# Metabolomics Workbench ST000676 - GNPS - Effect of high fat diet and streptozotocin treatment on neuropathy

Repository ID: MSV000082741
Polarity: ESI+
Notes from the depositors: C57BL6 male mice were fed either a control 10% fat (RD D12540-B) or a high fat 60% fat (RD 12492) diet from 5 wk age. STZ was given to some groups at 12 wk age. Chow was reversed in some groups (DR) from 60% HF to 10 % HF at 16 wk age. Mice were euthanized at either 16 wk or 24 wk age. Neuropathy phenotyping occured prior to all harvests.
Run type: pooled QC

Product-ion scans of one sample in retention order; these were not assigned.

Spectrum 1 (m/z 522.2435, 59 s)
449.1472 (100), 522.2436 (38), 505.2205 (33), 393.0876 (30), 337.0267 (7), 385.1640 (5), 105.0694 (5)

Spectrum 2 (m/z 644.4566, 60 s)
230.2466 (100), 644.4597 (71), 366.1386 (15), 365.1326 (11)

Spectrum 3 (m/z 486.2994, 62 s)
486.2956 (100), 88.1133 (18), 433.3633 (17), 415.3563 (13), 451.3763 (11), 469.2590 (11), 469.3819 (11), 441.2292 (6), 119.0857 (5), 405.3681 (4), 173.1317 (3), 469.4097 (3), 397.3460 (2), 391.3505 (2), 71.0625 (2), 102.1289 (1), 59.0619 (1), 404.3616 (1)

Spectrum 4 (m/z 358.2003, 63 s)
358.2029 (100), 341.0941 (36), 313.1399 (25), 256.9617 (25), 149.0232 (14), 205.0855 (10), 309.2066 (8), 173.1303 (5), 91.0540 (5), 323.2596 (4), 341.2657 (4), 59.0627 (4), 265.0660 (3), 239.0742 (3), 341.2396 (3), 285.1193 (3), 253.1444 (2), 341.2835 (2)

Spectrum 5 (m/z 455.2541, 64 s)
455.2510 (100), 59.0624 (25), 395.1603 (2), 397.1900 (2), 419.3618 (1)

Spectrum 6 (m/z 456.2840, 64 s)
156.1379 (100), 59.0627 (70), 88.1132 (42), 439.2455 (42), 439.3433 (29), 385.3069 (29), 403.3215 (27), 263.1282 (22), 261.1164 (21), 119.0854 (20), 397.1935 (17), 337.2026 (16), 438.3515 (16), 421.3324 (16), 60.0644 (14), 279.2325 (14), 253.2147 (13), 375.2915 (12)

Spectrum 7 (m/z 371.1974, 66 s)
371.1987 (100), 59.0629 (84), 185.1352 (10), 221.1519 (6), 268.2598 (5), 145.0989 (5), 203.1440 (4)

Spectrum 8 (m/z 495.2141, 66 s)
495.2122 (100), 184.0723 (52), 185.0743 (14), 477.3167 (13), 104.1067 (6), 437.1936 (2)

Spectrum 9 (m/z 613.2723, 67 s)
335.1237 (100), 301.1397 (20), 596.1765 (13), 540.0961 (10)

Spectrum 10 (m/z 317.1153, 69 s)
317.1151 (100), 282.2506 (28), 300.2620 (19), 256.9649 (7), 264.2407 (7), 281.2510 (6), 246.2277 (5), 236.2424 (2), 196.9504 (2), 71.0886 (1), 95.0868 (1), 254.2314 (1), 96.0914 (1)

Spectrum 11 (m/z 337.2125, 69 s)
337.2141 (100), 59.0628 (54), 133.0653 (13), 279.0963 (7), 187.1124 (6), 159.1155 (5), 119.0863 (4), 319.2593 (2), 216.9480 (2)

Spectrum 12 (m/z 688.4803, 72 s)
274.2728 (100)

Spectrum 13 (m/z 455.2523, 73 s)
455.2522 (100), 59.0622 (34), 119.0856 (9), 419.3601 (3), 395.3511 (3), 391.3485 (2), 395.2459 (2), 437.3458 (1)

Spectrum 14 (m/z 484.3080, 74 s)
467.3694 (100), 431.3493 (56), 449.3641 (50), 403.3499 (32), 413.3430 (22), 88.1117 (19), 421.3763 (15), 421.3557 (12), 184.0679 (10), 407.3428 (9), 281.2433 (8), 319.2359 (7), 395.3268 (6), 327.2093 (6), 263.2370 (5), 389.3609 (5), 133.0841 (5), 291.2239 (5)

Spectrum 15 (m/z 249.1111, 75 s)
133.0643 (100), 249.1108 (41), 105.0705 (12), 151.0746 (8), 143.0840 (6), 231.0978 (5), 159.1123 (5), 157.1062 (4)

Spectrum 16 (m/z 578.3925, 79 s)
520.3406 (100), 578.3924 (16), 184.0732 (12), 502.3288 (5)

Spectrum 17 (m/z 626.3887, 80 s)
568.3353 (100), 626.3907 (18), 184.0741 (7), 550.3297 (5)

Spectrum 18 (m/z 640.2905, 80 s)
640.2900 (100), 542.3188 (40), 558.2980 (40), 537.1933 (23), 483.2569 (9), 558.2696 (6), 524.2307 (4), 483.2318 (3), 203.0014 (3), 499.2076 (3), 499.2439 (3), 104.1094 (3), 477.1809 (2), 580.2621 (2), 566.3468 (2), 582.2972 (2), 537.1593 (2), 520.3294 (2)

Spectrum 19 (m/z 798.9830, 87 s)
798.9842 (100), 559.2877 (3), 542.3293 (3), 539.2958 (2), 558.2903 (2), 542.2986 (2), 104.1088 (2), 543.3289 (2), 560.2868 (2), 520.3276 (2), 551.3196 (2), 502.3304 (1), 539.3286 (1), 558.3021 (1), 534.2896 (1), 796.4171 (1), 459.2540 (1), 520.3472 (1)

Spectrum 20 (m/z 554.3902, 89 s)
496.3406 (100), 184.0731 (40), 554.3936 (17), 478.3268 (4)

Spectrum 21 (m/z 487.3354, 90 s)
470.3939 (100), 487.3377 (83), 434.3727 (44), 416.3637 (36), 469.3953 (13), 452.3842 (12), 398.3543 (10), 321.2434 (8), 406.3784 (8), 291.2250 (5), 433.3642 (5), 335.1788 (5), 368.3599 (4)

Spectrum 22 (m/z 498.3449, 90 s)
498.3468 (100), 184.0729 (36), 185.0762 (17), 186.0779 (13), 480.3353 (5)

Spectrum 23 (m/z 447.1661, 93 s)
447.1725 (100), 267.1667 (37), 391.1066 (13), 327.1842 (8), 259.0064 (6), 411.3333 (6), 387.2170 (5), 335.0429 (5), 223.0543 (4), 429.3429 (4), 147.1171 (4), 335.1813 (3), 327.2124 (3), 327.2252 (3), 159.0329 (2), 98.9739 (2), 205.0407 (2), 177.0307 (2)

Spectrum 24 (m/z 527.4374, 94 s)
527.4379 (100), 59.0619 (36), 502.3221 (24), 475.2177 (23), 455.1730 (23), 510.3965 (21), 510.3182 (19), 184.0732 (19), 518.3090 (16), 113.0936 (16), 104.1076 (13), 478.3427 (13), 520.3276 (11), 519.3043 (11), 484.2599 (10), 460.2520 (10), 510.3009 (8), 497.7846 (8)

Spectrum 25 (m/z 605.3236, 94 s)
605.3209 (100), 547.3588 (97), 546.3533 (14), 184.0736 (12), 529.3573 (4)

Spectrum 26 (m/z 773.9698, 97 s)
534.2979 (100), 518.3151 (34), 459.2478 (14), 773.9745 (14), 475.2167 (14), 104.1092 (7), 459.2698 (4)

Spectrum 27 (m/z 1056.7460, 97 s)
518.3210 (100), 1056.7385 (96), 459.2468 (5)

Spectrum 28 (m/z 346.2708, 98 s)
346.2739 (100), 329.0055 (37), 284.0197 (23), 214.0540 (19), 98.9838 (17), 196.0396 (17), 174.9948 (14), 240.0287 (14), 258.0307 (13), 252.9973 (12), 302.0351 (12), 176.9902 (8), 115.1221 (6), 285.9903 (6), 302.0193 (6), 265.2153 (6), 256.0263 (6), 297.2625 (5)

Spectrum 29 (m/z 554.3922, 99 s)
496.3391 (100), 554.3933 (13), 184.0734 (12), 478.3265 (7)

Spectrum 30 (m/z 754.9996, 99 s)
518.3192 (100), 496.3409 (58), 754.9908 (38), 459.2495 (14), 184.0739 (6), 519.3214 (4)

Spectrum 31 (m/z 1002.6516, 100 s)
1002.6561 (100), 991.6750 (28), 496.3385 (6), 518.3201 (4), 992.6786 (2)

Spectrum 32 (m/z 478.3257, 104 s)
478.3288 (100), 436.1720 (13), 461.1858 (12), 229.0017 (6), 419.2573 (5), 433.1565 (2), 337.2776 (2), 183.0411 (2), 405.1230 (2), 230.0063 (2), 435.1699 (2), 163.0150 (2), 165.0313 (1), 380.1098 (1), 461.3710 (1), 377.0876 (1), 321.0231 (1), 86.0966 (1)

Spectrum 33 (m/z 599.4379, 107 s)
599.4398 (100), 104.1069 (9), 496.3507 (5), 59.0627 (5), 582.2366 (4), 581.3584 (2), 321.2506 (2), 496.3310 (1), 582.4291 (1), 415.2097 (1), 582.4580 (1), 459.2687 (1), 184.0796 (1)

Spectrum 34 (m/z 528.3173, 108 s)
469.2895 (100), 104.1076 (22), 339.2907 (11), 425.2644 (10), 504.3422 (10), 498.7875 (9), 478.3221 (7), 487.2075 (6), 457.1947 (5), 387.2917 (5), 161.0209 (4)

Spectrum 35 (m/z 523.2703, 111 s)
184.0738 (100), 505.3489 (60), 185.0767 (31), 104.1078 (23), 340.2937 (6), 105.1107 (6), 125.0000 (6), 521.6960 (5)

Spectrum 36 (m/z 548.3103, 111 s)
548.3132 (100), 184.0727 (21), 489.2351 (18), 531.2618 (8), 119.0847 (3), 104.1088 (2), 489.2916 (2), 530.3852 (2), 531.3033 (1), 530.3473 (1), 162.9575 (1), 397.2003 (1), 133.0658 (1), 120.0881 (1), 513.3550 (1)

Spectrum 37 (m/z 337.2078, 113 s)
59.0623 (100), 319.1939 (89), 151.0967 (77), 320.2913 (44), 152.0996 (29), 89.0590 (18), 90.0660 (10), 302.3044 (9), 279.0894 (8), 169.1603 (7), 107.0780 (7), 319.2815 (5), 201.0482 (5)

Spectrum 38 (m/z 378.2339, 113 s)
319.1936 (100), 378.2317 (30), 249.0689 (14), 257.9740 (10), 100.1140 (9), 361.2019 (9), 305.1260 (7), 305.1425 (5)

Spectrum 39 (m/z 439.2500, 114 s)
319.1953 (100), 439.2488 (82), 379.2127 (13), 263.1268 (7), 135.0795 (6), 207.1049 (6), 379.2299 (5), 161.1324 (5), 320.2018 (4)

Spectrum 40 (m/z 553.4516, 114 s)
553.4567 (100), 88.1135 (21), 497.0761 (19), 59.0625 (13), 419.1763 (12), 536.4077 (12), 508.3120 (9), 481.2150 (9), 235.1493 (7), 493.3359 (7), 521.3458 (5)

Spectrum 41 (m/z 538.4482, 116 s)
480.3427 (100), 521.4210 (38), 503.4059 (29), 532.3384 (16), 465.1847 (10), 521.1945 (9), 503.4308 (9), 485.4096 (8), 497.1943 (6), 467.3828 (6), 478.1952 (5), 405.3711 (5), 436.1815 (5), 259.0069 (5), 485.2542 (5)

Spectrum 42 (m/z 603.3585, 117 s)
325.2111 (100), 603.3661 (81), 301.1441 (23), 545.3446 (11), 518.3127 (8), 545.3743 (6), 325.1335 (5)

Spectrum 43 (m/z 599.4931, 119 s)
319.1965 (100), 219.1767 (83), 470.2327 (81), 59.0630 (37), 526.3058 (36), 526.2878 (24), 511.3527 (21), 346.1693 (19), 531.2747 (19), 539.3492 (18), 179.1072 (15), 163.1142 (13), 436.2478 (12), 512.3362 (12), 435.2578 (11), 512.3583 (11), 510.3546 (11), 581.4516 (11)

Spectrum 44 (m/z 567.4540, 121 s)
567.4460 (100), 59.0635 (32), 549.4489 (14), 550.4427 (11), 532.4484 (11), 522.3712 (7), 480.3385 (6), 526.2639 (4), 507.2429 (4), 507.2610 (4), 279.2314 (3), 507.3229 (3), 466.1880 (3), 526.2386 (2), 510.3778 (1), 509.3166 (1), 507.2744 (1), 466.1651 (1)

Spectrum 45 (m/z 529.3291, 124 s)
529.3289 (100), 329.2072 (11), 104.1056 (9), 492.3385 (8), 328.2061 (5), 499.8042 (4), 470.2759 (4), 327.2873 (4), 492.2636 (3), 445.2031 (3), 327.3035 (3), 512.1888 (3), 330.2219 (3), 316.9364 (2), 492.3553 (2), 469.2629 (2), 133.0924 (2), 86.0984 (2)

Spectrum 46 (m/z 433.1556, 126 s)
433.1547 (100), 377.0891 (21), 321.0316 (12), 244.9977 (6), 335.1761 (6), 147.1158 (4), 223.0505 (3), 279.1125 (3), 271.2061 (2), 147.0214 (2), 215.1446 (2), 119.0842 (1), 57.0723 (1), 416.2209 (1), 163.0142 (1)

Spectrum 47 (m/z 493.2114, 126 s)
433.1521 (100), 377.0909 (33), 335.1747 (19), 321.0281 (15), 271.2059 (11), 279.1171 (11), 223.0515 (8), 215.1418 (5), 493.2121 (4)

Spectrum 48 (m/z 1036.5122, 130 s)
531.2745 (100), 548.3009 (49), 1036.5093 (48), 397.2014 (6)

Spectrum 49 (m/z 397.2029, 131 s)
397.2010 (100), 119.0853 (59), 263.1282 (25), 296.1983 (17), 135.0795 (6), 133.0649 (4), 295.1901 (4), 356.2270 (3), 107.0843 (2)

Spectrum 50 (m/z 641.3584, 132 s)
641.3583 (100), 111.0920 (58), 581.3547 (5)

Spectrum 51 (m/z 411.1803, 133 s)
411.1786 (100), 310.1731 (54), 133.0638 (54), 351.1972 (15), 393.2608 (6), 105.0678 (6), 243.0996 (5), 375.3219 (5), 215.1076 (4), 277.1085 (4), 157.0990 (3), 351.1814 (2)

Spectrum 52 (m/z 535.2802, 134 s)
434.1597 (100), 433.1583 (37), 279.2250 (33), 378.0922 (25), 377.0923 (18), 295.1900 (16), 490.2064 (16), 355.2201 (13), 517.4005 (13), 255.1607 (12), 475.2708 (11), 490.2454 (10), 244.9945 (10), 476.2276 (9), 322.0338 (8), 524.3781 (7), 518.3988 (7), 475.3229 (7)

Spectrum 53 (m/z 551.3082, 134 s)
534.2863 (100), 551.3127 (30), 295.1945 (22), 119.0859 (14), 120.0890 (10), 533.2804 (8)

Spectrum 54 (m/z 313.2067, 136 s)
295.1933 (100), 149.0257 (16), 91.0542 (10), 205.0871 (6), 313.2047 (4)

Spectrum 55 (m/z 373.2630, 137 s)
295.1905 (100), 373.2625 (50), 284.2661 (30), 264.2420 (28), 246.2301 (20), 355.2239 (18), 356.2902 (14), 338.2700 (13), 338.2904 (11), 331.9479 (9), 338.3116 (7), 320.3038 (6), 313.1933 (6), 263.2333 (5), 81.0714 (4), 176.1497 (4), 283.2569 (4)

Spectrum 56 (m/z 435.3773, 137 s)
435.3784 (100), 377.2021 (22), 59.0630 (20), 229.0032 (17), 417.3306 (7), 295.1918 (3), 399.3170 (3), 165.0260 (2), 183.0479 (2), 207.1312 (2), 418.2076 (2), 417.3468 (2), 379.1129 (2), 159.0248 (2), 147.0220 (2), 80.9504 (2), 399.3324 (1), 57.0683 (1)

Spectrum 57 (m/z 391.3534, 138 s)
149.0229 (100), 391.3563 (49), 59.0622 (25), 167.0324 (13), 279.1555 (8), 261.1511 (5)

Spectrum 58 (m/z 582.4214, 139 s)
524.3717 (100), 184.0723 (24), 582.4283 (20)

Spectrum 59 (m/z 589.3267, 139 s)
589.3272 (100), 59.0627 (10), 311.2572 (1), 587.4623 (1), 587.5443 (1), 531.2812 (1)

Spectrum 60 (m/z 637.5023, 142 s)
637.5016 (100), 321.2099 (5), 184.0733 (4), 577.4556 (3), 555.2781 (2), 521.2635 (2), 577.2909 (2), 104.1100 (2), 462.1951 (2), 555.2393 (2), 619.4244 (2), 577.3078 (1), 577.3977 (1), 521.2728 (1), 185.0861 (1), 524.3706 (1), 506.3668 (1), 359.2162 (1)
